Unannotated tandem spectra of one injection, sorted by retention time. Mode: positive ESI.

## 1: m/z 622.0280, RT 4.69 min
622.0237,100
269.9353,11
540.0222,11
231.9090,8
573.8940,8
472.0294,7
394.3759,7
487.4833,7
619.3724,7
521.7582,6
80.9485,6
292.9230,6
531.5554,6
331.9369,6
499.0306,6
503.8324,6
541.9734,6
570.9938,6
331.9659,6
531.4567,6
551.2135,6
225.0067,5
270.0110,5
346.2765,5
400.8971,5
620.3500,5
243.9364,5
341.0703,5
361.0015,5
372.7665,5
525.7228,5
576.1827,5
145.0656,5
371.2755,5
250.9410,5
554.2464,5

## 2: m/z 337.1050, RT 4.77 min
337.1065,100
321.9615,21
262.0040,16
81.0758,12
276.9647,12
181.0013,12
236.9818,11
285.0522,11
227.0732,10
272.9154,10
314.0839,10
330.7913,10
323.6761,9
210.9419,8
228.0833,8
283.1467,8
316.0470,8
335.1861,8
145.0667,6
207.0325,6
258.9232,6
331.2233,6

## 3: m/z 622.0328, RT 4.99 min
622.0271,100
619.3757,26
620.3935,23
393.9820,15
575.8535,13
620.3609,13
227.8032,11
547.8118,11
245.9367,10
466.5062,10
207.0499,10
311.9356,10
365.8312,10
585.4596,10
115.9647,10
409.8186,10
184.0766,9
205.1207,9
277.1096,9
367.9371,9
495.2380,9
350.8015,8
571.4589,8
168.0026,8
179.9720,8
229.9321,8
515.5700,8
239.2418,8
321.9525,8
189.1284,8
498.0411,8
430.7291,7
532.8053,7
586.0610,7
304.8923,7
455.9693,7

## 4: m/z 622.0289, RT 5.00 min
622.0269,100
184.0726,23
477.9398,8
558.0162,8
166.0118,8
248.9147,8
540.0106,7
333.9485,7
620.3879,6
526.2155,6
200.1597,6
506.2426,6
254.9427,5
312.9276,5
511.4445,5
526.1791,5
540.9980,5
583.5187,5
390.1959,5
393.9693,5
525.1648,5
457.9724,5
521.2591,5
553.1250,5
557.1688,5
590.0777,5
618.7996,5
309.9521,4
359.0485,4
513.8726,4
549.8207,4
151.0687,4
247.9400,4
268.9924,4
298.0159,4
350.8593,4

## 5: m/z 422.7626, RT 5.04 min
420.2827,100
367.1933,69
422.7650,46
368.1931,28
353.2715,20
378.9421,15
323.9731,14
363.2430,14
212.0156,13
304.9210,13
314.2190,13
195.0841,12
270.8966,12
249.9785,12
375.9860,12
333.8908,11
140.0480,11
184.0781,11
239.9506,11
286.9710,11
377.0360,11
419.1816,11
367.1440,10
104.1019,10
355.8456,10
360.7900,10
299.0638,10
411.0053,10
163.0183,9
255.0984,9
338.1475,9
197.8916,9
249.0755,9
263.1005,9
339.2231,8
367.8783,8

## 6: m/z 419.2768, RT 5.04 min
419.2769,100
367.1949,15
258.9894,7
360.2727,5
266.9987,5
340.9624,5
257.1071,4
330.1136,4
393.1832,4
291.0301,4
352.1434,4
287.1028,4
377.8362,4
203.8594,4
206.1197,4
86.0976,4
416.3772,4
417.3717,4
227.0718,4
357.2245,4
411.7226,4
417.2558,4
361.9700,3
123.1199,3
283.9973,3
318.9436,3
250.9783,3
321.2044,3
315.1178,3
163.0143,3
375.9439,3
381.0805,3
272.9999,2
320.3920,2
395.8227,2

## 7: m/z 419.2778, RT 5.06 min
419.2762,100
299.6709,9
367.1946,9
376.6861,8
340.2961,7
355.1525,6
85.1007,6
173.0986,6
210.9747,6
258.0500,6
314.8592,5
139.8831,4
214.1251,4
250.9762,4
279.2517,4
324.8476,4
385.1839,4
95.0842,4
291.1705,4
301.2050,4
417.0873,4
329.1052,4
372.1810,4
333.1672,4
374.1363,3
378.9603,3
392.3562,3
384.8423,3
416.7732,3
267.0874,3
291.1207,3
298.2760,3
335.0212,3
340.8863,3
368.1972,3
293.2177,3

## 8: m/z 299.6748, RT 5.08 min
299.6790,100
104.1097,47
184.0709,42
290.8947,38
180.9576,37
216.9788,27
162.9547,19
294.6937,17
233.9633,17
292.9263,16
296.0578,15
169.0399,15
255.2038,15
159.0579,14
161.0379,14
168.0054,14
282.1603,12
112.9919,12
136.9986,11
153.1284,11
173.1378,11
282.0847,10
85.1048,9
118.9201,9
275.1895,9
228.9884,9
291.1078,9
117.0963,8
195.1129,8
272.9932,8
291.1687,8
183.0008,7
291.0478,7
148.1026,6
190.9655,6

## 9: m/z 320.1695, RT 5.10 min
118.9208,100
291.6900,87
184.0767,84
290.8490,68
291.1721,61
136.9355,55
302.6778,48
309.6649,48
296.1260,43
178.0367,40
272.8949,37
308.6700,36
228.9741,35
86.0990,34
249.2531,34
104.1116,32
198.9636,31
215.1324,31
240.0962,31
284.7405,28
300.1797,28
285.1953,27
172.9505,26
257.9968,25
294.9714,25
311.1822,25
221.2237,24
240.0099,24
290.9348,23
208.0050,22
272.7596,22
124.9978,21
272.9908,21
256.0056,20
272.9667,20

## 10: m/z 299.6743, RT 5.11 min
291.1743,100
299.6715,90
184.0750,31
290.8878,15
149.9443,12
274.8243,10
257.0545,9
289.1148,9
112.9949,8
282.1595,8
167.0489,8
172.9528,8
258.2814,8
212.2059,7
228.9746,7
246.9873,7
259.0141,7
104.1046,7
85.0929,6
282.2786,6
129.1045,6
272.0472,6
276.1635,6
289.3016,6
179.9116,6
190.9627,6
258.0437,6
225.8864,6
282.0932,6

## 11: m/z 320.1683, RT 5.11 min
299.6782,100
291.1651,49
240.0953,48
184.0741,46
300.1738,32
309.1702,31
291.2473,30
256.0342,23
112.9909,20
165.0304,20
309.0041,20
281.1364,18
290.1159,18
198.9656,17
290.8982,17
291.3265,17
89.0587,16
181.0293,16
216.9792,16
224.1042,16
314.9936,16
300.8893,16
136.9225,15
230.1401,14
274.0351,14
276.0100,14
120.0293,14
162.9448,14
232.8580,14
278.9368,14
290.3279,14
272.9606,12
296.0550,12
301.7813,12

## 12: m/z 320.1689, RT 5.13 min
299.6716,100
184.0741,93
282.1635,39
104.1088,36
291.6956,36
158.0231,28
116.9974,27
287.8769,26
274.6960,25
132.9735,21
198.9327,20
293.0074,20
167.0424,20
291.1760,20
178.0441,19
259.9965,19
118.9186,18
293.9751,18
150.9825,17
277.3137,17
308.8904,17
109.1030,17
221.9880,17
285.0345,16
295.0773,16
123.1186,15
223.9923,14
276.0575,12
203.1789,11
294.8524,8

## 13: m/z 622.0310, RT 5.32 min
622.0260,100
539.9911,15
184.0695,14
344.9206,13
319.1526,12
332.9483,10
575.4855,9
243.9427,9
351.9734,9
385.2264,9
203.9951,9
281.1330,8
472.8765,8
515.7753,8
206.9724,8
348.0331,8
452.1661,8
414.9767,7
469.1094,7
502.9032,7
319.8705,7
362.9062,7
568.8607,7
247.9354,7
187.9645,7
488.5153,7
605.1051,7
267.9401,6
367.1857,6
552.8170,6
246.9190,6
268.9255,6
287.9460,6
365.2415,6
413.6994,6
450.4509,6

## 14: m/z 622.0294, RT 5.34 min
622.0283,100
558.0102,23
248.9134,15
192.9913,9
619.4475,9
491.1791,9
354.0854,9
311.9563,8
158.9885,8
224.8343,8
337.0039,8
445.2755,8
585.8213,8
615.6262,8
367.9132,8
435.9711,8
442.7380,8
502.7841,8
436.8206,7
186.0140,7
226.9729,7
562.0301,7
207.9313,7
553.9163,7
312.9552,6
432.2700,6
619.3893,6
229.9248,6
280.8494,6
344.1908,6
407.8532,6
468.1879,6
475.1606,6
578.4097,6
147.9533,6
272.9340,6

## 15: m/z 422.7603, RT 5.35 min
367.1929,100
422.7583,43
414.3846,18
385.1991,16
286.8707,13
95.0853,12
216.9593,11
419.2560,11
364.8068,11
255.8865,10
343.1848,10
330.8742,9
313.1493,9
354.2312,9
384.1017,9
395.3774,9
268.0914,8
320.9103,8
228.9161,8
397.8909,8
420.2709,8
154.9424,8
376.9005,8
382.0223,8
382.1705,8
407.3496,8
163.0075,7
239.1590,7
244.8438,7
379.8950,7
364.9912,7
419.1193,7
291.9538,7
307.2006,7
318.8894,7
331.2094,6

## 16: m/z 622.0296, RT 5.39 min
622.0289,100
372.8662,15
274.9416,15
267.1076,14
574.8410,13
336.9208,11
382.9301,11
223.9402,11
592.5731,11
266.9231,11
264.9245,10
291.9338,10
426.8980,10
286.9703,10
465.8139,10
472.6951,10
294.8777,10
422.7577,10
558.0200,10
301.0061,9
478.3513,9
367.1770,9
558.0533,9
261.9467,9
262.8559,9
352.9480,9
414.1337,9
470.7841,9
596.0118,9
243.9452,8
460.0413,8
594.4646,8
163.0161,8
462.4093,8
619.3559,8
140.0587,8

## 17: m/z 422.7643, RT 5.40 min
367.1965,100
422.7625,42
385.2053,15
396.8572,14
252.0319,13
163.0132,12
325.2895,12
377.9945,12
246.0791,11
267.0972,11
330.2235,11
170.0159,10
401.0018,10
343.1885,10
361.1993,10
374.8576,10
393.0872,9
419.2504,9
212.0310,9
323.2283,9
332.2207,9
375.9000,9
335.9916,8
346.8493,8
376.3508,8
209.0492,8
154.9458,7
237.8809,7
86.0943,7
310.9972,7
125.0024,7
353.0324,6
368.2035,6
418.0143,6
231.0664,6
339.1714,6

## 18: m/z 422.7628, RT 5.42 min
367.1976,100
368.2032,61
422.7594,27
181.0299,25
367.1581,22
369.2001,19
399.9580,19
300.9773,19
419.2613,18
364.4248,15
355.3304,15
368.1432,14
149.0172,14
313.0760,14
374.8970,14
125.1347,13
320.8110,13
335.8146,13
345.0624,13
354.0213,13
420.0949,13
220.9091,13
351.8506,13
357.8858,13
241.9685,12
265.1123,12
355.2269,12
365.1799,12
243.0748,12
362.2119,12
109.1012,11
131.0504,11
273.0585,11
386.2010,11
152.9314,11
379.8987,11

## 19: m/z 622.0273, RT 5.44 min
622.0296,100
254.9282,13
331.9502,10
390.9197,10
619.3546,10
415.9831,9
246.9226,9
287.9444,9
440.8257,9
393.9712,8
540.9655,8
274.0275,8
540.8409,7
182.0344,7
251.9867,7
417.9597,7
342.3116,7
83.0213,6
204.9752,6
286.9311,6
291.0132,6
336.8299,6
466.7965,6
492.7908,6
582.1027,6
288.8167,6
278.9891,6
446.6656,6
566.3977,6
154.9407,6
184.0763,6
247.9283,6
267.9422,6
393.2256,6
430.9948,6
432.9164,6

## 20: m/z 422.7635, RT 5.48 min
422.7631,100
86.0976,84
367.1989,75
368.1988,60
87.0479,42
283.2574,42
293.8555,42
248.1652,41
331.2009,41
392.8925,41
211.0714,40
256.9012,34
338.9824,34
364.2295,34
385.2014,34
419.2453,34
258.8815,33
140.1422,32
281.1535,32
308.1586,32
365.1754,32
368.3613,32
419.8393,32
175.0282,30
344.1903,30
372.1785,30
403.8436,30
201.0452,29
230.0247,29
253.1265,27
300.9825,27
343.1707,27
175.9256,26
225.8278,26
314.2169,26
321.0924,26

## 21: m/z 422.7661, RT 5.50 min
367.1978,100
422.7635,24
368.1974,23
86.0978,15
386.2047,15
405.1634,13
163.0159,12
241.2815,11
331.2283,11
343.1974,11
381.4058,10
124.9988,9
161.9409,9
362.9486,9
82.9794,8
327.9572,8
349.2271,8
156.8793,8
270.3198,8
283.2702,7
305.1968,7
385.3907,7
250.8962,6
391.4111,6
313.2010,6
184.0764,6
198.8420,6
209.0492,6
209.0908,6
343.1687,6
368.1034,6
375.9633,6
209.0693,6
289.9057,6
324.9048,6
82.9465,5

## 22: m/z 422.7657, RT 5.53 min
367.1920,100
368.1965,42
371.1838,30
422.7610,24
374.8916,19
368.8927,17
408.9625,16
318.7725,15
295.1519,14
386.1773,13
170.0784,12
386.8800,12
162.9459,11
95.0861,11
359.6757,11
389.7662,11
86.0928,10
202.0596,10
136.9201,10
163.0170,10
366.9892,10
99.0810,10
198.9662,10
385.2113,10
125.0050,9
331.2184,9
343.1888,9
408.2133,9
330.8042,9
333.2208,9
342.9498,9
349.0217,9
383.8733,9
402.8847,9
420.2071,9
188.9121,8

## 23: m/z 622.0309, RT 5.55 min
622.0309,100
540.0096,16
619.4135,12
401.9698,11
331.9500,11
351.9518,11
577.1901,11
229.9175,11
491.3498,11
488.5389,10
282.2733,10
423.8755,9
506.7877,9
567.9869,9
353.9571,9
354.9611,9
393.9625,9
455.9915,9
496.8330,9
86.0940,9
315.9830,9
268.9252,8
531.8705,8
87.0461,8
332.3592,8
504.8446,8
266.1231,8
147.9529,7
269.9473,7
288.9368,7
314.9388,7
422.9813,7
520.8989,7
324.9004,7
473.1508,7
476.7747,7

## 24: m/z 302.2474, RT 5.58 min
302.2455,100
245.9253,13
112.9560,12
300.2870,12
86.9791,11
209.9646,10
242.2469,9
298.9998,9
165.9809,8
184.0772,8
157.0004,7
284.9750,7
224.9383,7
256.0686,7
236.9107,6
254.2641,6
294.9333,5
205.0729,5

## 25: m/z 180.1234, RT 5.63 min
178.1241,100
176.9893,37
151.9772,31
165.1318,28
95.0850,26
150.9854,26
147.1216,21
148.0719,20

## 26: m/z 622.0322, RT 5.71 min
622.0300,100
619.4459,50
620.4365,16
619.3851,14
540.0014,9
573.9149,9
406.8747,9
289.9593,8
588.3601,8
600.8354,8
529.9189,7
580.2185,7
331.2199,7
496.9682,7
599.1188,6
312.9115,6
580.3459,6
214.8629,6
492.7322,6
619.0226,6
476.0120,6
477.9865,6
205.0233,5
241.9396,5
249.9877,5
283.2671,5
373.2675,5
412.8207,5
434.8805,5
539.5726,5
215.1087,5
253.9682,5
329.9590,5
497.2632,5
602.0102,5
226.9716,5

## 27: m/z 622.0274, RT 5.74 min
619.4415,100
622.0339,57
620.4468,38
619.3604,7
620.3410,5
528.2871,4
184.0756,4
548.2614,4
592.4484,4
162.9630,4
540.0054,4
545.9764,4
604.0100,3
355.7454,3
440.6724,3
554.5386,3
579.5455,3

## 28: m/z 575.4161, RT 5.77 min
575.4125,100
297.2518,6
297.8944,5
170.9378,5
528.4982,5
423.2640,5
412.8545,5
510.6083,4
201.1292,4
87.0630,4
263.9142,4
341.2378,4
270.3105,4
529.4297,4
276.1639,4
481.3304,4
528.8250,4
541.0023,4
201.9705,4
126.0938,3
328.9958,3
534.1125,3
572.2836,3
279.0106,3
416.9531,3
556.1152,3
521.8661,3
521.9915,3
137.9592,3
178.1158,3
309.0172,3
462.7412,3
567.6360,3
416.9204,3
502.0049,3
541.7214,3

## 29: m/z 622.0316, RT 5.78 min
619.4417,100
622.0328,85
184.0772,27
620.4462,23
619.3737,16
540.0132,8
320.0583,8
568.5414,7
534.0565,7
457.9773,7
586.0710,7
221.0824,6
553.5659,6
208.9240,6
568.3531,6
393.9626,5
514.9046,5
184.0494,5
204.9717,5
321.8874,5
413.9471,5
416.9499,5
515.4136,5
87.0432,5
292.9227,5
497.7351,5
291.9576,5
591.5145,5
257.9424,5
475.9938,5
494.2205,5
402.8539,4
537.8325,4
542.0931,4
286.8747,4
402.8907,4

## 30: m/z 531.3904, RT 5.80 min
531.3885,100
488.7138,6
476.8781,5
488.5091,5
511.1132,4
520.7679,4
141.0127,4
212.8514,4
180.9600,4
185.0143,4
501.2632,4
468.9995,3
476.3159,3
233.2242,3
258.0441,3
337.2197,3
436.2625,3
466.8385,3
137.0101,3
183.0255,3
250.8679,3
421.8946,3
522.5330,3
527.9904,3
529.2646,3
434.4119,3
472.0804,3
506.3636,3
529.3102,3
196.0374,3
222.9591,3
298.8448,3
319.9125,3
390.1329,3
437.2525,3
482.0057,2

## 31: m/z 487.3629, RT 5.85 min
487.3618,100
341.0782,9
303.9442,8
446.0457,8
358.8480,7
416.2948,7
362.9345,7
397.3615,7
421.3556,7
284.1772,6
191.0027,6
226.0149,6
275.9408,6
322.9604,6
392.8961,6
425.7664,6
439.9951,6
485.7244,6
171.0159,6
450.7292,6
434.1543,5
466.8236,5
329.9683,5
397.1587,5
444.0731,5
449.8120,5
332.2201,5
451.8104,5
240.9719,4
317.2048,4
338.2116,4
301.0034,4
373.9909,4
386.7798,3
436.7995,3
335.2204,3

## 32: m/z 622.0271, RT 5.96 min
622.0326,100
413.9839,26
341.1794,24
619.3893,20
619.4436,20
351.9554,18
215.0262,18
358.8941,18
393.9841,17
410.9668,16
243.9446,16
620.4471,14
292.9261,13
537.0424,13
528.0925,13
273.0157,12
401.0061,12
289.9534,12
424.8354,12
509.0639,12
204.9735,11
309.9521,11
349.7607,11
407.7307,11
454.5561,11
498.8615,11
551.6871,11
559.7433,11
560.4530,11
265.2498,10
274.9183,10
287.8837,10
342.1532,10
395.2259,10
342.8748,10
337.0477,9

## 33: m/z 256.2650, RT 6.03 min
256.2644,100
251.8979,10
179.9391,6
201.9706,5
133.9719,3
234.9448,3
235.9007,3
238.9091,3
213.0525,3

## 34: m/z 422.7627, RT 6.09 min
367.1953,100
422.7636,42
343.1958,20
368.1981,12
345.2049,11
124.9984,11
297.7928,10
276.1365,10
361.2087,10
346.0684,9
358.2303,9
343.8736,8
211.0667,7
296.0023,7
364.8803,7
214.9801,7
288.9358,7
292.9579,7
317.1933,7
163.0080,7
245.9730,7
340.8117,7
386.2043,6
408.8846,6
266.9405,6
338.9582,6
344.1928,6
198.9702,6
322.1383,6
347.8153,6
392.0096,6
402.9969,6
86.0972,5
219.1100,5
313.2140,5
314.9356,5

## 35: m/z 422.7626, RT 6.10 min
367.1890,100
422.7581,63
163.0157,34
368.1958,34
369.2122,24
343.2174,20
80.9455,19
385.2180,19
98.9523,17
393.9120,17
381.6978,17
361.2026,16
209.0486,15
367.3589,15
388.4792,15
232.8799,13
239.1482,13
119.0151,12
294.2115,12
329.9995,12
183.0495,12
192.9166,12
195.0213,12
367.1307,12
389.2381,12
258.0356,11
329.8291,11
376.8098,11
277.1882,11
377.7834,11
420.2647,11
228.9004,10
403.0008,10
278.9524,10
344.2043,10
420.9386,10

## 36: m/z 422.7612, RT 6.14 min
367.1920,100
368.1962,42
422.7587,31
361.2070,26
358.2306,21
331.2249,17
330.2283,16
420.2722,16
343.2101,16
144.0153,14
200.1169,13
354.8071,12
149.0087,12
385.2350,12
131.0191,12
369.1954,11
349.3174,11
405.0325,11
385.1418,10
390.9750,10
99.9895,10
306.8981,10
344.2263,10
391.0415,10
133.0359,9
166.0911,9
184.0698,9
192.9613,9
86.0961,9
145.0183,9
213.0500,9
228.0714,9
371.8437,9
245.0804,8
256.2686,8
276.9464,8

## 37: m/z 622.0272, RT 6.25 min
184.0748,100
619.4777,26
393.9647,18
546.3442,17
351.9625,16
453.7599,16
455.9917,16
619.5455,16
539.9991,16
505.1627,15
618.0719,15
354.9540,14
412.8616,14
168.0052,13
371.8462,13
415.9873,13
579.0355,13
433.9904,13
391.9719,12
497.2631,12
557.0173,12
244.0179,12
501.0639,12
562.2487,12
620.3669,12
446.7925,11
495.7538,11
268.8908,11
292.8448,10
384.8263,10
476.8603,10
501.0997,10
541.0018,10
582.9916,10
309.9499,10
322.8933,10

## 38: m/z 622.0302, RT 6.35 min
622.0302,100
477.9850,38
245.9357,23
426.1447,22
558.0204,16
539.8846,15
226.0807,15
490.0197,15
290.9286,14
488.8688,13
413.9784,13
619.4486,12
355.9808,12
220.8554,11
264.9571,11
289.9492,11
354.8441,11
463.9743,11
486.9118,11
183.9538,11
415.9619,11
470.8639,11
614.8568,11
269.9395,10
156.9882,10
201.0874,10
292.7701,10
579.7187,10
243.9419,9
257.1098,9
328.7946,9
329.9390,9
484.7039,9
504.0062,9
575.3112,9
582.9084,9

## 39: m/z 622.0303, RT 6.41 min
622.0282,100
266.9928,10
419.1787,8
341.1777,8
563.3206,8
608.1574,8
537.3600,7
538.2024,7
556.2997,7
164.9635,7
246.9070,7
331.9499,7
541.0049,7
587.7991,7
549.3495,7
556.8258,7
159.0367,6
184.9878,6
367.2002,6
537.8746,6
109.9653,6
335.1929,6
479.9976,6
578.8847,6
245.9413,6
276.9909,6
347.8966,6
540.0071,6
480.3239,6
192.8876,5
305.2369,5
542.3858,5
385.8185,5
393.9768,5
514.8266,5
526.7233,5

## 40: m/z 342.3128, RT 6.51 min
282.2789,100
301.2543,38
283.2870,15
301.7572,12
265.2552,10
247.2420,10
170.1530,8
149.1316,8
111.0797,7
302.2551,7
151.1483,6
283.2403,6
100.0808,5
135.1169,4
139.1093,4
121.1026,4
170.1222,4
333.0689,4
166.1635,4
179.0525,4
167.1457,4
156.1767,4
163.1566,4
181.1943,4
301.1915,4
310.7368,4
115.0952,3
298.9159,3
127.1023,3
134.0509,3
195.9613,3
85.1019,3
179.1245,3
204.9623,3
248.2443,3

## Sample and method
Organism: Mus musculus
Instrument: Bruker impact HD (Q-TOF)
Preparation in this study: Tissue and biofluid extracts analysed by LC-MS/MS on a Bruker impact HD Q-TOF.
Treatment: poly(I:C) (maternal immune stimulation)
Time: embryonic day 17.5
Material: serum
Dataset: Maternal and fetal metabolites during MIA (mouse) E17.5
